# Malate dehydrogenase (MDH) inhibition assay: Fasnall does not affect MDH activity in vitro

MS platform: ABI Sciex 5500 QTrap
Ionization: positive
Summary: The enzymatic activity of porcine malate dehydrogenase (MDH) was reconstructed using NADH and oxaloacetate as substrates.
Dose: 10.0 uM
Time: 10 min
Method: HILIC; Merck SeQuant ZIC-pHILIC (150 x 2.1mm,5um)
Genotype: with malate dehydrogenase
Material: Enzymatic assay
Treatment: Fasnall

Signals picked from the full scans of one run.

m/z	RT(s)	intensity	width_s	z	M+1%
86.096	231	1.7e3	6	-	-
86.096	237	9.5e2	3	-	-
86.096	243	1.3e3	4	-	-
69.070	243	8.8e2	12	-	-
86.096	274	1.8e3	3	-	-
69.070	280	1.2e3	7	-	-
90.055	382	7.9e4	70	-	-
76.039	402	1.8e4	76	-	-
122.027	415	1.2e7	36	-	-
60.080	583	3.9e3	119	-	-
